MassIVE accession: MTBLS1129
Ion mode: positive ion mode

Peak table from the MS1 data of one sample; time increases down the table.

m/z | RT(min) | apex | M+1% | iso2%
667.737 | 3.56 | 2.5e3 | 66 | -
983.488 | 3.56 | 2.4e3 | - | -
608.306 | 3.57 | 5.3e3 | 91 | -
286.200 | 3.57 | 2.3e3 | - | -
328.099 | 3.57 | 1.1e4 | 18 | -
209.074 | 3.57 | 6.9e3 | - | -
397.098 | 3.57 | 6.7e3 | - | -
341.131 | 3.57 | 6.1e3 | - | -
234.112 | 3.57 | 5.6e3 | - | -
109.009 | 3.57 | 2.5e3 | - | -
709.979 | 3.58 | 4.3e3 | - | -
541.720 | 3.58 | 3.6e3 | 75 | -
209.203 | 3.58 | 2.7e3 | - | -
709.311 | 3.58 | 5.8e3 | - | -
721.956 | 3.58 | 5.0e3 | 106 | -
541.969 | 3.58 | 3.8e3 | 35 | -
298.044 | 3.59 | 2.9e3 | - | -
970.425 | 3.60 | 5.6e3 | 106 | -
971.921 | 3.60 | 2.3e3 | - | -
647.286 | 3.60 | 2.3e3 | 81 | -
395.140 | 3.60 | 1.5e4 | 17 | -
725.848 | 3.60 | 9.4e3 | 78 | -
733.835 | 3.60 | 7.9e3 | 86 | -
489.555 | 3.60 | 5.9e3 | 78 | -
717.866 | 3.60 | 5.8e3 | 75 | -
471.582 | 3.60 | 4.6e3 | - | -
736.836 | 3.60 | 4.2e3 | 96 | -
563.809 | 3.60 | 3.5e3 | - | -
659.934 | 3.60 | 3.1e3 | 94 | -
728.851 | 3.60 | 2.4e3 | 115 | -
998.299 | 3.61 | 4.6e3 | - | -
832.088 | 3.61 | 3.8e3 | 106 | -
831.914 | 3.61 | 2.8e3 | 144 | -
472.247 | 3.61 | 2.5e3 | - | -
998.891 | 3.61 | 2.4e3 | - | -
998.501 | 3.61 | 7.3e3 | - | -
236.168 | 3.61 | 4.4e3 | - | -
998.699 | 3.61 | 4.0e3 | - | -
832.080 | 3.61 | 3.9e3 | 104 | -
149.059 | 3.62 | 1.3e4 | - | -
